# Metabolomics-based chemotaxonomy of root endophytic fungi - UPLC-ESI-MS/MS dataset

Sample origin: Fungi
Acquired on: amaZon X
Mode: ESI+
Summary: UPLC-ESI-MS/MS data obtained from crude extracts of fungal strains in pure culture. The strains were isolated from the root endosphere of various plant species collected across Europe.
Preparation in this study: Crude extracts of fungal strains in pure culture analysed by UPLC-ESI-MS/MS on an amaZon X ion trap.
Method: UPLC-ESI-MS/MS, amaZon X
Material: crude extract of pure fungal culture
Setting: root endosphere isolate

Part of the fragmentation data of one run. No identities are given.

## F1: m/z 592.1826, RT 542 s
<mz_array>248.1507 267.0741 276.1166 277.0581 280.1896 292.0857 317.2177 331.1037 351.1287 353.1143 381.1484 383.3262 392.2249 394.1848 410.2071 412.1727 440.1816 459.1448 464.2964 476.2139 494.0312 494.2354 520.2294 528.3422 545.1290 546.1102 547.3123 555.1388 556.1241 570.2522 572.3280 572.9661 573.3077 574.2197 575.2090 583.6338</mz_array>
<intensity_array>19 3 100 11 3 2 5 3 3 2 3 2 5 2 6 2 4 3 2 3 4 3 6 3 4 2 3 4 2 2 10 4 11 13 12 2</intensity_array>

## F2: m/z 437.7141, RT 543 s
<mz_array>171.1069 223.1358 227.1411 237.1445 249.1267 263.1631 265.1072 267.1581 277.1597 279.1752 281.1116 283.1579 284.1783 285.1797 295.1501 299.1436 303.0557 303.1859 304.0395 305.1429 351.1577 372.0363 379.1478 390.1953 391.2403 393.2255 395.2517 401.1601 403.3208 408.3300 409.2657 410.2324 418.0903 419.2024 420.2771 421.2824</mz_array>
<intensity_array>10 9 13 10 10 11 18 18 8 10 9 8 9 21 9 11 47 10 6 9 7 8 7 17 6 10 10 9 11 10 10 11 18 43 20 100</intensity_array>

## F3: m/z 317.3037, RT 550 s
<mz_array>106.1028 118.0216 164.0520 165.1467 171.1153 173.9280 197.1142 201.1151 203.1765 204.9902 217.8915 218.9590 227.1157 228.9281 229.1530 234.1160 236.9279 239.2094 241.2414 252.0067 253.2723 262.1779 266.2093 269.9275 271.1804 274.0221 279.1161 281.1777 288.3347 297.1429 297.2234 298.2394 298.6882 299.2436 300.0656 300.2570</mz_array>
<intensity_array>34 33 5 30 34 11 5 23 4 3 4 36 35 19 13 6 13 30 8 15 9 10 41 12 31 17 15 25 19 34 6 100 11 34 27 10</intensity_array>

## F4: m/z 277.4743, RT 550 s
<mz_array>105.1184 119.1533 121.0976 131.1144 133.1490 135.1294 147.0899 149.1234 153.1091 159.0771 161.1159 163.1458 165.1118 167.2127 171.0923 173.1872 175.1790 177.0852 179.1630 185.1224 189.1295 193.0637 195.1298 199.1560 203.0635 207.1236 208.1279 217.2039 218.1488 221.1109 231.2180 235.1232 241.1760 242.1775 259.2031 260.1907</mz_array>
<intensity_array>4 6 17 4 5 12 10 17 7 7 12 13 4 7 17 5 16 9 5 8 21 16 10 6 6 64 5 40 8 23 20 9 78 11 100 13</intensity_array>

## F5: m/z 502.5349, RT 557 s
<mz_array>272.9661 274.0558 326.1108 355.1918 368.2221 369.1277 377.1941 378.1418 382.1532 393.1779 394.1810 395.1599 404.1586 411.1860 412.2034 424.3752 427.2379 441.2125 443.2716 468.2554 469.2033 470.3281 471.2559 483.2231 484.2215 485.2055 486.2316</mz_array>
<intensity_array>2 1 1 1 2 1 3 1 1 77 18 7 1 5 2 1 1 1 1 7 8 2 1 2 100 34 15</intensity_array>

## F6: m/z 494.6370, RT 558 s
<mz_array>184.0774 185.0598 186.1029 247.0801 264.1015 310.1472 344.1522 367.1916 374.1194 380.2403 388.2637 392.1024 396.1959 397.1782 398.2324 399.2585 405.1778 414.2072 416.2701 422.1541 423.2045 424.2299 430.2461 440.2292 441.2556 442.2228 450.1765 452.1990 458.1867 459.2232 460.2164 475.1655 476.2890 477.2933 478.2223 487.5844</mz_array>
<intensity_array>21 2 3 2 2 2 5 2 2 3 2 2 5 2 13 6 2 2 5 4 2 4 3 11 5 6 2 3 18 9 13 4 100 31 18 2</intensity_array>

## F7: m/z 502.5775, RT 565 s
<mz_array>246.0560 277.1003 326.1046 375.2011 376.0133 377.1506 382.0786 389.2233 392.1672 393.1912 394.1339 395.1964 404.1335 405.1732 412.1543 413.1774 424.1412 438.9466 441.2614 442.2130 443.2879 444.1897 455.7076 457.1546 458.2034 459.1300 460.1374 465.2429 467.2097 468.2173 469.1713 471.2354 483.2069 484.2170 485.2312 486.2266</mz_array>
<intensity_array>3 6 4 5 4 28 3 4 3 62 5 33 54 13 7 10 6 4 6 8 8 4 4 47 20 4 4 16 6 59 4 10 37 86 40 100</intensity_array>

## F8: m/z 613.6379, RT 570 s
<mz_array>184.9274 195.9822 197.0906 200.9958 209.0231 210.0001 211.0297 212.9742 213.9701 214.9355 225.9815 239.0315 244.0728 244.9213 245.9112 246.9337 252.0071 307.9864 338.9825 339.9863 340.9851 398.9130 402.9419 415.9090 514.2242 520.0444 521.0844 521.9628 528.8953 529.8623 530.8848 578.4121 594.1635 595.3003 596.3904 597.2873</mz_array>
<intensity_array>5 5 7 32 14 10 5 80 9 14 17 29 4 100 13 34 5 5 39 5 10 5 6 6 4 30 12 12 66 21 31 5 10 4 12 10</intensity_array>

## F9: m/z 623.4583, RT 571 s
<mz_array>349.0226 351.0634 369.1270 370.0475 423.1757 424.1993 439.2094 441.1370 443.9782 461.9524 464.1665 477.1880 478.1574 479.5577 495.1954 496.3113 511.1472 520.1305 551.1755 552.1589 553.2449 560.5542 567.1169 569.1398 570.2822 579.1243 586.0531 588.0708 589.0599 604.0397 604.9985 605.4009 606.0684 606.2870 607.2247 608.2126</mz_array>
<intensity_array>5 7 57 8 100 19 6 4 7 4 4 42 17 4 38 15 7 4 84 18 6 5 5 82 27 4 5 5 4 8 8 5 14 6 21 4</intensity_array>

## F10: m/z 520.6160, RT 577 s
<mz_array>184.0566 185.0158 457.0227 502.3058 503.2777 504.2604</mz_array>
<intensity_array>26 2 1 100 26 5</intensity_array>

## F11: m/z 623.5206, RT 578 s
<mz_array>347.2247 369.1757 392.2964 405.1414 423.1399 424.1241 425.2037 441.1656 477.1777 478.2915 482.1781 495.1871 543.2141 550.4607 551.2278 552.2161 553.1846 561.2247 562.1881 564.1753 569.2011 570.2130 572.4701 576.1770 577.0330 578.2235 586.3251 588.2201 589.0887 591.1866 604.1846 604.6263 605.2179 606.2251 607.1973 613.2814</mz_array>
<intensity_array>11 22 11 15 27 24 17 13 26 20 13 22 12 11 52 24 12 13 12 15 26 11 12 12 22 11 13 18 16 11 87 25 61 100 42 11</intensity_array>

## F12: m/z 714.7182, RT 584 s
<mz_array>230.0574 269.1088 280.0986 281.1082 295.0644 314.1085 325.1420 349.1560 353.1992 371.2226 372.1468 393.2026 399.1990 411.1521 430.2052 431.2100 432.2146 468.1916 484.1779 485.2341 486.2621 525.2495 526.3020 543.2145 544.3424 560.2479 561.2761 582.2379 583.2480 584.2677 600.2838 601.2271 602.1920 657.3141 658.3309 659.2118</mz_array>
<intensity_array>4 32 17 4 5 7 10 6 4 10 4 18 4 7 86 19 7 4 37 14 9 31 4 28 8 30 11 100 32 6 42 11 4 49 23 5</intensity_array>

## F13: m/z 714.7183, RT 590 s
<mz_array>269.0945 270.1627 280.1404 295.1221 325.1468 371.1938 393.1875 430.1970 431.2387 484.1897 485.1599 486.1661 518.2066 525.2681 543.2401 544.2303 560.2968 561.2458 582.2518 583.2589 584.1937 600.2480 601.1985 650.1945 657.2886 658.2905 659.2974 680.3562 682.2639 683.2615 694.1074 695.2810 696.2408 697.0930 698.2666 712.3002</mz_array>
<intensity_array>25 6 19 7 7 14 9 90 13 74 9 8 8 27 34 7 27 13 100 35 5 78 20 6 62 34 10 6 21 8 9 18 13 5 6 5</intensity_array>

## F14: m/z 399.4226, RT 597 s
<mz_array>143.0273 199.0429 200.0312 225.0724 296.3145 298.3651 299.1056 300.1175</mz_array>
<intensity_array>2 45 2 2 3 1 100 12</intensity_array>

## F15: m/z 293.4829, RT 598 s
<mz_array>105.0976 107.1004 109.1199 121.1432 131.1143 137.0705 137.9020 138.0875 145.1927 147.0509 157.1505 159.0860 161.1272 163.1261 165.1593 169.0962 173.0695 175.1083 179.0743 183.0288 187.1040 191.1329 193.0356 197.0737 205.2268 207.2611 209.1396 215.2484 229.2698 237.0423 239.1447 247.2351 257.1558 275.1445 276.1465 277.1846</mz_array>
<intensity_array>3 5 26 3 5 72 3 3 5 5 3 4 5 6 53 6 6 5 3 5 8 6 4 4 3 3 3 3 7 4 13 6 18 100 14 5</intensity_array>

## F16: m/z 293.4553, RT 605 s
<mz_array>109.1387 121.1174 133.1767 137.0839 138.0154 143.1156 155.0702 159.1236 161.1566 163.1506 165.1992 165.9592 166.1999 173.0059 175.1095 179.1461 187.0219 191.1336 201.1254 203.8029 204.1813 207.1470 215.1872 217.0221 229.2718 233.0532 236.1208 238.1468 239.1185 257.1204 257.2521 265.2094 265.9600 275.2143 276.2159 277.2026</mz_array>
<intensity_array>30 15 4 76 5 4 8 5 13 17 40 4 5 5 7 8 5 5 4 4 4 5 4 4 7 7 4 4 11 11 4 6 6 100 10 32</intensity_array>

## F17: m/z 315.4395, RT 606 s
<mz_array>106.0852 111.1217 115.9906 131.0726 145.0529 151.0582 163.1157 173.1151 205.1785 215.0844 215.9417 232.9343 234.9918 246.1156 251.9906 269.0621 270.0161 271.2726 279.0070 283.0465 287.0329 293.3348 296.2702 296.6953 297.1033 298.2905 306.2722</mz_array>
<intensity_array>12 27 14 19 12 12 9 10 15 10 10 13 11 13 14 12 16 13 13 19 24 15 100 12 21 32 13</intensity_array>

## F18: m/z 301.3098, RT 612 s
<mz_array>124.1463 135.0219 157.0516 163.0218 170.9926 176.1773 201.1143 204.0840 244.9805 245.9284 246.3081 254.8662 256.1781 257.2418 260.8326 271.3345 273.2094 282.1278 283.1158 283.3442 299.3749</mz_array>
<intensity_array>2 3 3 6 13 2 2 2 100 7 3 5 3 7 2 4 4 4 2 1 9</intensity_array>

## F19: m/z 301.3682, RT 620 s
<mz_array>140.8340 147.1152 170.9343 186.8652 200.9593 215.7720 217.0540 217.9902 218.9590 219.2773 241.9373 245.0310 255.1147 274.0197 281.1782 282.3024 283.1674 284.3345 296.8655</mz_array>
<intensity_array>6 4 6 6 8 13 7 8 4 5 9 100 21 15 13 7 16 13 11</intensity_array>

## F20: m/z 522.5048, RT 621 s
<mz_array>184.0421 185.1243 213.1782 220.8969 229.1647 261.2419 267.1781 359.9278 362.1894 365.1049 434.2217 454.9918 458.6804 478.1404 481.1689 487.1596 504.3037 505.3087 506.3996 507.1781 512.7092</mz_array>
<intensity_array>25 1 1 2 1 1 1 1 1 2 1 1 1 2 2 2 100 29 6 1 1</intensity_array>

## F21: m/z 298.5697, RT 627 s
<mz_array>147.0843 181.1468 195.1778 223.0217 256.0170 258.8970 262.2095 263.1328 279.1805 280.1145</mz_array>
<intensity_array>18 30 7 44 3 37 23 7 100 4</intensity_array>

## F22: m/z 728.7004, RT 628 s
<mz_array>230.0133 258.1468 269.0925 270.1085 280.0404 281.2406 282.0939 308.0852 317.2094 339.1194 389.2325 393.2151 430.2034 431.1775 483.2918 500.1528 525.1957 542.0234 543.2662 544.2841 574.2633 575.2596 590.2415 596.2708 597.2138 598.1607 598.3895 614.1934 615.3071 616.2847 622.2571 662.0844 710.4096 711.1492 712.1891 716.9283</mz_array>
<intensity_array>5 9 35 7 13 4 4 3 2 3 4 3 84 17 3 3 7 2 26 5 77 15 2 100 32 6 2 38 15 5 3 4 4 2 2 2</intensity_array>

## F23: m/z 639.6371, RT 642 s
<mz_array>199.0564 227.1695 229.1670 230.0375 243.1318 259.0853 271.1548 272.1147 287.1014 315.0853 331.0999 347.0872 359.1808 375.1709 376.1733 377.1531 391.1920 392.1458 419.1222 477.1780 481.1468 513.2205 514.2241 515.2659 516.1781 553.2213 554.2141 554.3953 555.1835 562.1780 567.2545 581.2489 604.2893 605.2313 622.3063 631.2803</mz_array>
<intensity_array>7 13 7 8 16 6 37 7 34 10 6 7 6 55 20 6 13 7 21 6 5 54 22 7 6 100 35 9 7 7 19 6 22 10 17 9</intensity_array>

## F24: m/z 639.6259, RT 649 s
<mz_array>243.1222 244.1465 271.1170 287.1149 315.1310 348.0423 375.1138 376.1950 379.1367 391.1384 392.2013 393.2308 410.2505 419.2193 420.1699 442.2631 460.2420 476.2723 478.2705 500.2068 505.1207 513.1868 514.2401 530.9095 543.1046 553.2318 554.3155 561.1869 580.2858 604.2411 604.3620 605.3198 620.3370 620.7847 622.2193 623.1812</mz_array>
<intensity_array>18 9 26 28 10 10 62 13 10 11 12 11 11 33 11 13 14 11 28 16 15 96 34 9 14 100 24 47 17 39 9 12 32 9 47 25</intensity_array>

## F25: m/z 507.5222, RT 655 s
<mz_array>150.1095 171.0379 199.1055 227.1110 228.0723 243.0898 259.0303 264.1321 271.0232 283.0621 287.0757 294.1350 315.0798 374.1225 375.1168 381.1277 382.1249 383.2266 388.2410 392.1578 421.2079 424.0448 447.0788 449.8345 461.1742 464.7414 465.2859 467.0109 471.2894 476.4674 485.1507 486.9812 488.1193 488.2957 489.1645 491.2396</mz_array>
<intensity_array>7 9 4 6 4 16 5 4 4 3 9 3 4 18 5 100 8 5 4 8 18 5 7 3 5 3 13 3 4 5 3 6 7 7 9 8</intensity_array>

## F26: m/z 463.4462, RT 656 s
<mz_array>155.2021 170.0504 183.1133 190.8969 199.1121 215.0351 231.9904 243.0597 251.2415 279.1263 283.1358 307.1994 309.1628 337.1537 338.1389 339.1906 377.1464 378.1834 385.3409 410.1236 416.2086 421.3838 426.2506 426.4836 427.2778 428.1056 428.2975 429.2769 433.5219 437.0740 438.9665 444.2411 445.1740 446.2553 447.2424 457.3971</mz_array>
<intensity_array>5 3 3 3 6 14 4 11 3 3 5 5 4 100 13 5 11 3 20 3 5 4 3 5 6 4 7 3 5 5 4 15 7 42 18 3</intensity_array>

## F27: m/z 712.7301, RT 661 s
<mz_array>240.0068 296.1099 297.1047 308.1630 325.1942 326.1515 336.1240 337.1099 367.2444 394.2158 422.2155 423.2283 427.3052 428.2104 429.2445 439.2374 453.2119 454.2594 500.2296 501.2184 502.2858 513.1671 514.1731 541.2533 560.1333 571.2764 572.3170 590.2351 598.2332 599.2274 600.2054 614.2190 616.2513 626.1342 655.2494 656.3197</mz_array>
<intensity_array>2 12 2 8 2 5 7 3 2 4 32 6 1 6 1 2 9 2 3 3 3 20 9 4 2 5 2 1 100 43 10 5 1 4 2 2</intensity_array>

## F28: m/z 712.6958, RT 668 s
<mz_array>296.1182 297.1982 308.1125 326.1564 336.1063 355.3239 367.1520 394.1639 422.1798 423.1792 428.1582 438.1180 439.2062 453.2231 501.1091 513.1718 514.1803 541.1777 571.1750 598.2477 599.2537 600.1733 606.2276 614.1243 627.1384 631.3120 654.2039 655.2952 676.1467 693.3823 694.2964 694.4989 695.1111 695.4296 696.4346 710.3319</mz_array>
<intensity_array>8 5 9 6 8 6 4 3 36 11 8 4 3 9 7 20 5 7 5 100 50 10 10 4 4 4 6 7 3 6 9 4 5 4 5 6</intensity_array>

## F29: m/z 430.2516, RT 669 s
<mz_array>145.0843 188.1622 199.1128 200.1647 232.9595 261.0493 304.0915 311.2664 312.2717 315.2412 317.2631 317.9955 319.1448 328.0132 338.1423 339.0981 341.2407 343.1533 365.3030 367.2289 369.2245 389.1275 393.1637 394.6782 398.0843 404.7742 409.4930 410.1064 410.8479 411.2481 411.7927 412.2652 413.2330 419.7382 425.3036 425.9319</mz_array>
<intensity_array>2 2 3 2 2 2 3 100 19 8 17 2 2 2 2 4 2 3 3 2 3 2 2 2 2 2 2 5 3 28 2 15 10 5 2 2</intensity_array>

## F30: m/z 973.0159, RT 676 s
<mz_array>278.2268 344.1745 362.2010 440.1691 442.2488 457.1895 458.1805 459.2825 460.2455 461.2856 475.2773 477.2861 479.3115 495.2081 539.2250 581.2797 858.3862 859.4810 874.4666 875.5553 882.4347 883.3948 892.5115 893.5305 900.4526 901.4623 918.4142 919.4201 936.4515 937.4373 938.4067 952.5739 954.4772 955.4476 956.3944 956.6302</mz_array>
<intensity_array>2 6 2 3 2 3 2 8 2 3 3 6 3 2 2 2 4 4 2 2 3 2 3 2 6 6 21 12 45 21 2 3 100 50 4 4</intensity_array>

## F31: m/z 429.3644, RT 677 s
<mz_array>191.1158 227.2052 239.0656 255.1841 256.3090 261.1486 280.2719 299.1722 301.1904 302.2039 303.2390 311.2821 312.3478 315.1633 316.1400 317.1962 318.2020 319.1563 324.3672 325.3326 329.1935 341.1937 348.1172 355.1456 365.1448 367.1423 373.4220 382.2724 392.1725 399.2174 406.3851 409.2880 410.3068 411.2001 412.1884 421.2408</mz_array>
<intensity_array>3 4 3 3 4 4 3 3 18 6 4 25 6 97 30 100 22 21 9 4 3 4 8 3 4 5 3 4 3 3 3 11 12 14 18 4</intensity_array>

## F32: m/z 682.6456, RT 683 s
<mz_array>240.0675 280.1171 281.0601 298.1249 308.1340 309.1938 336.1889 339.2550 397.2214 398.2183 399.2141 412.1231 422.2214 423.1943 424.1793 497.1582 511.2833 512.2427 522.2418 549.2174 550.2359 551.2621 568.2352 569.2313 570.2274 583.2112 584.2316 585.1884 586.1793 596.2583 597.1794 612.2398 625.2880 626.2131 654.2797 655.3068</mz_array>
<intensity_array>2 11 3 1 20 3 3 2 6 2 1 1 29 7 2 8 14 4 1 2 9 5 100 30 4 8 5 1 2 21 7 2 5 1 6 2</intensity_array>

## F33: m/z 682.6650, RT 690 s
<mz_array>280.1396 281.0937 308.0826 336.1351 339.2397 369.2334 397.1730 398.1925 412.1862 422.2328 423.2336 497.2213 511.2532 512.2344 522.2209 549.0592 550.2270 551.0593 551.2319 555.3835 568.2469 569.2196 570.2236 583.1485 583.3810 584.2294 585.1653 586.2123 596.1891 597.1912 625.2816 626.2048 654.3101 655.3680 664.3566 665.2627</mz_array>
<intensity_array>13 3 23 3 2 2 8 2 2 22 7 7 10 4 3 2 12 2 2 3 100 32 9 7 2 8 2 4 39 7 5 2 9 3 2 2</intensity_array>

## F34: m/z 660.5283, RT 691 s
<mz_array>218.0757 221.0432 236.1525 258.1415 259.1367 304.0746 336.1755 354.1914 367.1770 375.0581 390.1944 401.4594 403.1998 404.1805 449.1917 459.2910 462.1875 467.3942 497.1629 543.2573 549.2328 554.1156 561.2285 562.2438 563.2437 589.0143 590.2812 597.1362 619.6508 627.2738 640.2586 641.0599 641.3707 642.3460 643.3182 649.6781</mz_array>
<intensity_array>7 5 4 56 8 3 89 6 2 2 3 2 100 17 25 12 2 2 2 3 92 2 69 18 3 6 2 2 2 4 2 4 12 10 5 3</intensity_array>

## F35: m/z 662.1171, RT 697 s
<mz_array>218.1045 236.0255 258.0914 332.0324 336.1302 337.1585 338.1582 354.2176 371.2266 393.2527 403.2319 404.1750 449.2182 450.2391 468.1878 481.1965 484.5309 495.2863 498.5942 549.2656 550.2576 551.2867 561.2540 571.3770 600.2211 601.2550 607.3207 625.2963 627.2092 641.3645 642.3147 643.3764 644.1379 644.5024 645.2251 660.3598</mz_array>
<intensity_array>7 3 6 3 82 18 3 7 3 3 17 2 23 5 3 4 3 2 3 100 27 13 4 2 7 3 16 3 3 3 9 12 2 3 3 2</intensity_array>

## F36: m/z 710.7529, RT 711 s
<mz_array>236.0865 254.0416 280.1371 281.0926 322.1535 323.1967 340.1151 350.1233 351.0825 371.1419 381.1801 411.1993 412.0902 412.2295 436.2084 437.2091 443.2059 454.1559 467.2778 498.1942 499.1758 503.3552 511.2026 512.1686 513.1905 525.2979 569.2235 596.2465 597.2054 598.2474 607.3754 612.2542 613.2333 624.2725 625.2294 691.1429</mz_array>
<intensity_array>8 6 9 4 7 3 3 40 4 2 3 6 3 2 38 10 2 2 4 5 2 2 100 19 4 3 3 92 41 11 2 7 2 14 4 2</intensity_array>

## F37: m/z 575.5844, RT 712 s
<mz_array>257.1389 265.2646 297.3289 394.1611 395.3573 412.4514 419.2159 433.2746 438.2416 441.0577 447.3299 461.3168 463.1935 485.2241 493.1365 495.2267 512.1766 517.0735 519.3677 529.2108 530.1017 531.1854 531.9940 538.2755 539.3892 540.3424 551.6786 553.3250 554.3486 554.9821 556.2227 557.3671 557.8456 558.2174 559.1553 566.7115</mz_array>
<intensity_array>28 62 35 53 28 61 64 22 26 24 37 29 22 29 27 23 25 22 22 34 22 34 25 24 32 78 30 23 52 30 80 100 25 46 27 45</intensity_array>

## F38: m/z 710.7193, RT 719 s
<mz_array>280.1193 322.0650 326.1798 350.1018 377.3084 412.1719 422.2353 436.1948 437.2397 453.3412 467.4453 511.1631 512.2031 513.2031 525.2646 583.3281 596.2332 597.2974 598.2139 607.3406 612.2545 624.2336 624.5811 626.1979 663.4161 664.3920 665.3287 672.2933 673.3649 678.1898 682.2665 690.4095 691.3939 692.3607 693.2369 708.4312</mz_array>
<intensity_array>9 10 10 38 5 6 7 58 11 10 5 91 34 5 12 6 100 67 43 8 6 18 5 5 49 24 14 5 6 5 5 16 14 11 16 28</intensity_array>

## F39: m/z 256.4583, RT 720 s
<mz_array>102.0970 107.1219 109.1227 116.1541 121.1269 123.1090 125.0675 130.1720 135.1675 137.1040 139.1366 143.0895 144.1082 149.1577 153.1110 157.1283 158.1979 159.1586 163.0857 167.1771 171.0988 172.1343 181.2247 185.0403 186.2158 195.0213 199.1441 213.0518 213.2709 215.9921 219.2072 233.7919 237.2191 238.2066 251.8232</mz_array>
<intensity_array>25 3 4 12 2 7 4 14 3 5 5 3 7 10 3 4 7 4 6 10 11 4 3 11 3 2 5 3 2 3 54 4 100 10 2</intensity_array>

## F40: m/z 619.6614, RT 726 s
<mz_array>485.0372 601.2400 602.2036 603.2448 604.2362</mz_array>
<intensity_array>1 100 46 15 2</intensity_array>
